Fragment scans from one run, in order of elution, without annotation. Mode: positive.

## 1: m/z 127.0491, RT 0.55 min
          m/z интенсивность
      84.9595          30.5
      85.9629           5.9
      86.0957          17.8
      86.9636           5.9
     102.9690          16.2
     109.0372          10.3
     109.0635           8.7
     110.0220          19.5
     110.8790           6.3
     127.0508         100.0

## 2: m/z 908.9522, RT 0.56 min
          m/z интенсивность
     132.0975          14.6
     201.0281           9.4
     269.9407           8.4
     331.9280           8.4
     386.9835          28.3
     387.9780          15.1
     406.0066           9.6
     413.8097           9.6
     422.8128           8.0
     430.9899          12.6
     439.8654           8.0
     506.8547           7.8
     531.8940          31.5
     532.9036           8.2
     536.4621           8.4
     541.8821          15.8
     542.8885          11.4
     558.8815         100.0
     559.8863          10.0
     667.8207           8.9
     686.8120          25.8
     687.7907          10.5
     759.8467           9.6
     777.8623          85.4
     778.8865           9.4
     779.8635          10.0
     783.5636           8.7
     795.8652           7.8

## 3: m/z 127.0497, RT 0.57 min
          m/z интенсивность
      84.9611          42.0
      86.0928           3.0
      86.9511           2.4
      98.9872           2.8
     102.9707           2.9
     108.9897           2.9
     109.0385           3.4
     109.0654           4.0
     110.0242          14.6
     127.0495         100.0

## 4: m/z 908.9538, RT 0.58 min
          m/z интенсивность
     132.0996          14.5
     226.0516           5.6
     260.0780           9.7
     313.9288          10.6
     331.9384          15.2
     386.9813          38.9
     413.4217           5.9
     413.9692           7.2
     418.9798           5.9
     422.7654           6.3
     422.8095          12.7
     439.8497           8.2
     506.9998           5.6
     512.9308           6.8
     514.8732           7.5
     541.8843          38.5
     557.4423           7.3
     558.8866          59.9
     559.9135           9.7
     566.5452           5.6
     591.9127           5.7
     686.7861          20.6
     759.8573           9.5
     777.8585         100.0
     778.8616          20.4
     796.8378          10.9
     799.8459           6.3
     908.9598          12.5

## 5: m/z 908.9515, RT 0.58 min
          m/z интенсивность
     132.1012          14.7
     236.7414           5.1
     305.9561           4.7
     313.9337          10.3
     331.9446           6.6
     386.9808          28.0
     387.9810          12.3
     412.4472           4.8
     413.9697           9.2
     423.8031           5.3
     430.9794           7.4
     496.8457          12.5
     531.8995           9.7
     541.8940          10.0
     542.8874           6.2
     558.4755           4.8
     558.8903          52.7
     559.8818          14.8
     686.7864          18.0
     687.7964           6.9
     727.8411           4.9
     741.0189           4.9
     777.8598         100.0
     778.8691          32.5
     795.8773           4.8
     796.8705           5.6
     799.8380           5.1
     908.9507          11.8

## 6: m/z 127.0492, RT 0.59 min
          m/z интенсивность
      84.9591          37.7
      85.9616           5.2
     109.0384           9.5
     110.0249          13.0
     127.0497         100.0

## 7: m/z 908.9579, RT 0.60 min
          m/z интенсивность
      86.0941           6.0
     132.1030          10.9
     260.0859          10.2
     270.9062           5.6
     302.8417           9.0
     313.9294          18.8
     386.9457          19.5
     386.9865          28.4
     387.9441           6.0
     404.9975           7.3
     485.8358           9.8
     514.8519          13.2
     524.8894           6.6
     531.8958          14.5
     533.9134           7.7
     541.8823          21.8
     542.8899           7.5
     558.8845          53.2
     559.8861          13.9
     623.0430           6.2
     686.7998          34.4
     747.2516           6.2
     777.8619         100.0
     778.8553          22.0
     795.8630           6.6
     797.3542           6.6
     861.8975           6.0
     908.9518          15.4

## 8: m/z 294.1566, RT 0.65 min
          m/z интенсивность
     107.0027           6.6
     110.0256           8.4
     126.0541           7.5
     129.0536           7.3
     132.1002          11.1
     133.1014           5.0
     138.0567          20.0
     144.0710          23.2
     144.1028          13.4
     149.0931           8.0
     159.0905           5.5
     195.0769           5.9
     199.0186           5.0
     200.1282           5.5
     210.0995           5.5
     212.1236          23.2
     230.1390          38.9
     231.1373          11.4
     236.9775           5.7
     244.0381           6.4
     248.1586           7.3
     249.1491           6.6
     258.1307          23.6
     276.1419         100.0
     277.1287           5.7
     277.1532           7.3
     283.8918           7.7
     292.1904           5.5

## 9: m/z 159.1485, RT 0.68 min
          m/z интенсивность
      86.0585           9.5
      86.0964          34.6
      95.0477           4.3
      97.0662           5.4
      97.9701           4.1
      99.0851           3.3
     100.0762           3.1
     106.9903          12.6
     113.9635          11.9
     116.0739           5.3
     117.1032           5.1
     118.9433           3.3
     125.9625           5.1
     136.9548           7.8
     141.9577           4.9
     142.0904           6.4
     142.1233          31.7
     143.1356           5.1
     159.1502         100.0

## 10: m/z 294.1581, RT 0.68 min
          m/z интенсивность
      83.0849           6.0
      86.0964           6.3
      88.0400          11.1
      98.0946           7.3
     126.0522          14.9
     132.0871           9.6
     137.0553           5.8
     138.0555           7.6
     143.0551           8.6
     151.8958           6.3
     159.0206           8.1
     164.1049           8.3
     164.9989           9.1
     166.1056           6.3
     168.1002           4.8
     186.0771          13.1
     222.9416           4.8
     230.1386          34.8
     231.1445           5.8
     247.9738           7.3
     248.1500           6.3
     252.1645           5.0
     258.1338          13.1
     276.1437         100.0
     277.1474          34.0
     277.3131           5.0
     282.1187           5.0
     294.1541          16.1

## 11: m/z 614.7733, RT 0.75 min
          m/z интенсивность
     109.0502           7.7
     121.0445           6.1
     148.0708           5.4
     189.9694           6.8
     192.0505           8.6
     207.0734           7.0
     209.0452           5.1
     233.0125           5.6
     233.0533          67.5
     234.1258           5.8
     281.0305           5.6
     283.0494           5.6
     297.0208           5.8
     303.0782           6.5
     318.9581           7.7
     332.9984           8.2
     356.0695           4.4
     360.9688         100.0
     361.8656           5.1
     361.9741          10.5
     386.9409           5.4
     389.4062           5.6
     426.9901           5.6
     432.0705           4.7
     487.8604          10.0
     529.5427           5.8
     534.4290           5.4
     553.3469           6.5

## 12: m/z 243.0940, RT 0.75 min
          m/z интенсивность
      85.1011           9.4
      86.0562          19.1
     102.0558           8.9
     127.0531           8.0
     132.0752          10.0
     141.0672           8.3
     179.1083           5.4
     183.0087           7.4
     197.0485           6.3
     197.0915          52.6
     198.9799           9.7
     200.9697           6.6
     202.8779          10.6
     221.0275           5.1
     223.1261           8.3
     223.2031           4.9
     225.0912         100.0
     226.0940          10.9
     233.0332          11.7

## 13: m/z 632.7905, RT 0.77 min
          m/z интенсивность
     187.0492           6.1
     190.0702           5.6
     221.0168           6.1
     233.0586          53.1
     234.0577          12.5
     235.0609           6.9
     240.8332           5.6
     277.9389           6.4
     300.9454           5.9
     355.0796           5.4
     360.9704         100.0
     361.9729          19.1
     362.9691           9.4
     363.9464           5.9
     392.0405           8.4
     400.9942           6.4
     433.1010           5.4
     434.7775           8.2
     487.8601           8.4
     507.0245           5.4
     523.1359           7.1
     540.3945           6.1
     541.8188           5.6
     568.2356           7.1
     583.9654           7.1
     590.9188           6.6
     614.7641           8.9
     630.2290          12.8

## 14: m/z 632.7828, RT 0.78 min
          m/z интенсивность
     148.0344           3.9
     165.0672           5.6
     176.0550           4.3
     187.0521           7.5
     192.0530          24.0
     219.0369           5.8
     233.0569          70.4
     234.0547           5.2
     314.9679           4.9
     318.9687           9.0
     354.2565           4.1
     354.8625           5.4
     360.9674         100.0
     361.9771          15.9
     363.9766           4.5
     375.1420           5.8
     387.1745           6.9
     389.9515           5.4
     487.8664          18.0
     506.0766           7.1
     506.9845           5.4
     519.4151           5.2
     525.8795           5.4
     551.4731           4.9
     554.1553           4.9
     614.7006           5.6
     614.7699          13.5
     630.2531           5.4

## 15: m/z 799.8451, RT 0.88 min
          m/z интенсивность
     172.0712          11.4
     181.0759           9.1
     183.0881          15.7
     225.0544           8.2
     271.9217           9.1
     323.9322           8.8
     343.1069           8.5
     383.4122           8.2
     413.9706          12.1
     435.3900           8.8
     439.8495          14.7
     440.4303          10.1
     457.4350           9.1
     458.8233          11.4
     486.8367          10.8
     488.9631           9.8
     505.1007          11.8
     509.6913          11.1
     559.8740          13.1
     582.0132           9.5
     636.7527          13.7
     644.0086          24.5
     651.9644           8.2
     672.9138           8.8
     777.8432          13.4
     778.8862          16.0
     796.8236          13.4
     799.8395         100.0

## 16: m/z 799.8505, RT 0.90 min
          m/z интенсивность
     163.0630           6.4
     183.0647           5.4
     224.1423           6.1
     312.9203           7.4
     314.9560          10.1
     331.9560           6.9
     336.9369           5.9
     378.9532           5.4
     382.9507           9.1
     386.9907           7.9
     391.0686           5.9
     396.8488           7.6
     423.8088           6.4
     439.8379           5.7
     447.8675           5.9
     465.1432           5.7
     503.5085           7.4
     558.8849           6.6
     560.8893           8.6
     619.5897           6.9
     636.7630           6.1
     644.0091          23.6
     671.5312           6.4
     750.6973           6.4
     777.8544          10.6
     778.6183           5.7
     778.8562          12.5
     799.8438         100.0

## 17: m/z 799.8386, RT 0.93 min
          m/z интенсивность
     230.0826           6.0
     244.0849           7.0
     248.0915           6.0
     286.9543           5.8
     343.9558           5.4
     416.9255           5.3
     422.8035           6.0
     445.0300           5.8
     496.8600           5.3
     514.8718           8.9
     531.9224           5.1
     533.9150           5.1
     535.0045           6.2
     542.8812           8.4
     558.8915          12.5
     558.9426           6.0
     559.8768           8.6
     570.8828           5.4
     644.0033          12.5
     687.7828           6.6
     705.9748           9.1
     723.9892           7.2
     777.8654           9.5
     778.8740           7.2
     790.2988           5.8
     796.8183           6.2
     796.8563          12.1
     799.8431         100.0

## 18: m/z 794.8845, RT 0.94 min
          m/z интенсивность
     164.1010           8.6
     285.9352          17.6
     297.9341           9.3
     312.9494           8.9
     313.9305          41.5
     331.9425          12.1
     381.9434           9.3
     386.9843         100.0
     400.0042          11.5
     405.0072          13.1
     413.9647          10.2
     422.8089           8.9
     496.8519          12.1
     516.8904           9.3
     531.8989          43.1
     541.8836          59.4
     558.8873          88.8
     563.3600          11.5
     636.7628          15.6
     644.0041          24.9
     669.0130           9.6
     671.9269           8.9
     686.7977          37.4
     706.8223           8.6
     777.7844           9.9
     777.8591          98.4
     778.8533          10.2
     779.9022           8.9

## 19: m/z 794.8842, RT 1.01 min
          m/z интенсивность
     313.9280          10.3
     330.9187           5.7
     331.9417          21.9
     386.9519           7.9
     386.9844          23.4
     387.9836          13.1
     396.8468           6.0
     404.9928          10.9
     412.8619           7.6
     413.9661          23.3
     414.9672           6.9
     422.8422           6.6
     438.8403           6.2
     487.0204           8.9
     496.8558           9.4
     531.9009          10.1
     540.8751           7.9
     541.8806          22.5
     558.8125           6.8
     558.8858          60.9
     595.7394           5.7
     622.0392           6.0
     686.8016          20.4
     687.8052           7.3
     759.8528          15.4
     777.8628         100.0
     778.8681          29.5
     779.8691           7.4

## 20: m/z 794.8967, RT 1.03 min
          m/z интенсивность
     259.0684           7.3
     269.9461           6.7
     271.1664           5.0
     295.9124           5.3
     312.9208           5.0
     313.9345           9.6
     331.9420           9.1
     386.9525           5.3
     386.9860          38.0
     413.9740          10.6
     422.8090          10.3
     423.7937           6.6
     430.9735           5.3
     496.8367           8.1
     531.8972          23.9
     540.8658          18.3
     541.8818          26.5
     542.8852          15.1
     558.8871          38.5
     559.8865          19.0
     563.8824           6.6
     644.0226           8.0
     686.7982          17.2
     759.8613           5.6
     777.8632         100.0
     778.8677          25.8
     779.8768          11.6
     790.8311           6.7

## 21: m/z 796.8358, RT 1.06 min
          m/z интенсивность
     285.9369          14.7
     313.9271          19.6
     314.9638           4.7
     331.9381           8.1
     337.9785           4.7
     386.9831          43.8
     404.9861           9.0
     413.9685          11.6
     422.8087          16.2
     423.8166           6.3
     438.8354           5.7
     439.8428           5.0
     514.8531           7.1
     531.9021          24.0
     532.9048           6.3
     540.8742           7.6
     541.8823          27.2
     555.7051           5.3
     558.7900           5.8
     558.8858          51.2
     559.8845           5.9
     649.9427           4.7
     686.7979          32.1
     687.8103           8.0
     759.8420          10.6
     777.8613         100.0
     778.8646          17.2
     796.8384          54.2

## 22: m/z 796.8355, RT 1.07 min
          m/z интенсивность
     174.0111           4.4
     285.9382           6.1
     312.9449           3.9
     313.9342          23.7
     314.9342           4.8
     328.9183           4.8
     331.9408          14.7
     386.9805          30.0
     387.9812           5.6
     413.9745          14.9
     414.9671           4.6
     422.8043          10.0
     438.8381          13.3
     439.8521           4.9
     441.8124           6.5
     496.8419           5.3
     514.8606           6.9
     531.9011          14.8
     540.8724           6.1
     541.8856          37.5
     558.8835          52.1
     559.8800          12.0
     649.9528           5.5
     686.7939          23.0
     687.8174           6.7
     777.8632         100.0
     778.8676          21.1
     796.8350          29.6

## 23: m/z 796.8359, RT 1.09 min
          m/z интенсивность
     259.0654          10.3
     285.9367           8.0
     313.9273          11.5
     331.9402          16.2
     386.9814          45.6
     405.0002           7.2
     413.9732          26.9
     422.8080           7.2
     423.7957           8.9
     423.8389           8.7
     430.9746          12.6
     440.8500           8.4
     441.8080           8.4
     485.8364          11.0
     496.8479           8.9
     514.8628           7.7
     531.9052          18.2
     540.8715          14.5
     541.8824          31.4
     542.8795           8.9
     558.8848          97.8
     559.8972          19.2
     686.7949          34.2
     687.7867           9.6
     759.8493          13.4
     777.8624         100.0
     778.8635          16.9
     796.8331          27.4

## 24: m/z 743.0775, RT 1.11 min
          m/z интенсивность
     122.0570          17.3
     126.0518           6.6
     188.0614           8.5
     314.9604           6.0
     380.4076           7.9
     389.0289           8.2
     433.9862           6.3
     480.1475           6.3
     524.9440           8.8
     550.8301           5.7
     551.9475           6.3
     563.3551           6.3
     571.8331           8.8
     578.9712           5.3
     609.7389           6.0
     614.9261           6.3
     636.7604          10.4
     636.7906           9.4
     644.0137         100.0
     644.7737          12.6
     645.0039           9.1
     648.7301           5.7
     670.7260           8.2
     680.2814           6.9
     705.8803           5.7
     716.7317          11.0
     732.3751           8.8
     739.9250           6.9

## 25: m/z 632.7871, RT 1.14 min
          m/z интенсивность
     148.0397           2.1
     174.0514           3.3
     188.0520           2.6
     190.9773           3.5
     192.0537          14.4
     214.9809           2.6
     215.0439           3.1
     219.0418           3.0
     232.8908           2.1
     233.0263           2.1
     233.0577          43.4
     234.0567           4.9
     261.0915           2.7
     314.9557           2.6
     360.8658           3.2
     360.9676         100.0
     361.9687           6.6
     366.4500           2.3
     464.1389           2.4
     487.8750          10.7
     496.4001           2.7
     514.2025           2.1
     588.8743           2.3
     599.4199           2.1
     614.7689          17.0
     615.7797           2.9
     626.7445           2.5
     632.7922           5.3

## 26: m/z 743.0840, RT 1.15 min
          m/z интенсивность
     176.0704          12.6
     228.9278           7.3
     314.8795           7.6
     314.9735           9.0
     358.9267           6.6
     416.8545           5.6
     434.8796           9.6
     468.8932           6.0
     471.9026           6.6
     499.8324          11.0
     559.8027           6.6
     559.8925           7.0
     577.7404           7.6
     602.0460           9.0
     622.0248           6.0
     644.0124         100.0
     644.7524          15.6
     645.0020          15.3
     645.0532           6.3
     645.6079           7.3
     646.0042           6.3
     660.3298           7.0
     671.7418           8.0
     674.2355           9.3
     697.6330           8.3
     700.8256          11.0
     705.9703           6.0
     718.9148           6.0

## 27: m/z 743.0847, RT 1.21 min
          m/z интенсивность
     122.0510          10.1
     132.1000           7.6
     281.0450           6.0
     314.9678           5.7
     339.2131           5.7
     463.1010           7.9
     480.8227           7.6
     504.7802           5.7
     580.9477           7.9
     598.5883          11.0
     622.0226          11.3
     622.2016           5.7
     623.0513           6.3
     626.5659           6.0
     626.7463           9.7
     626.7874          11.3
     636.7648           6.0
     644.0176         100.0
     644.1385           8.8
     644.7134           6.3
     644.7548          12.6
     645.0052          19.2
     645.0326          18.9
     664.0499           8.5
     695.9006           6.0
     717.7783           6.9
     720.7507          10.4
     722.9652           6.6

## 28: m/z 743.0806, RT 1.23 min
          m/z интенсивность
     122.0588          27.3
     151.1524           5.6
     295.0659           6.5
     300.8819           8.1
     314.9634          12.1
     316.1584           7.1
     354.9212           6.2
     371.9140          10.9
     389.8799           5.6
     403.3615           6.2
     516.8392           6.5
     524.9476           5.3
     612.3669          10.9
     622.0361           8.7
     622.2127           9.0
     626.7514          11.8
     643.9271           6.5
     644.0109         100.0
     644.0752           5.6
     644.7494          13.0
     645.0200          28.3
     645.7516           6.2
     649.9380           9.3
     662.8765           5.9
     663.1438           7.5
     671.6420           5.3
     674.9545           6.8
     705.9839           9.9

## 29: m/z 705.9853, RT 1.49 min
          m/z интенсивность
      84.0797          10.2
      84.9615          11.5
     246.9249           7.1
     252.9238           8.5
     266.9276           8.1
     286.9713           7.8
     287.9576           7.1
     316.9372           8.5
     327.0300           7.8
     341.7746           7.8
     368.0912           8.1
     373.9633           7.8
     514.9203           9.2
     519.0059           8.5
     519.9953           8.1
     522.7799           6.8
     562.0023           9.8
     601.9873           9.2
     602.0204          14.6
     604.0272           8.1
     621.1380          13.6
     622.0488          17.6
     622.9706           7.8
     644.0087         100.0
     645.0140          21.0
     645.9726           8.5
     666.9416           6.8
     705.9843          47.5

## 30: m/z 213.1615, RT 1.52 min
          m/z интенсивность
      80.0494           6.8
      97.9910           5.6
     102.0907           6.6
     102.9700           5.1
     125.0419           6.6
     125.9855           9.8
     139.0854         100.0
     140.0904           6.1
     168.9652           5.9
     190.9794           3.9
     195.1487          16.8
     213.1598          23.7

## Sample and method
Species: Homo sapiens
Acquired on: maXis
Study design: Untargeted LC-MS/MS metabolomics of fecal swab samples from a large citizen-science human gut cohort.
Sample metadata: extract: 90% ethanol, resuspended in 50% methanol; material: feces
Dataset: AmericanGut3K dataset
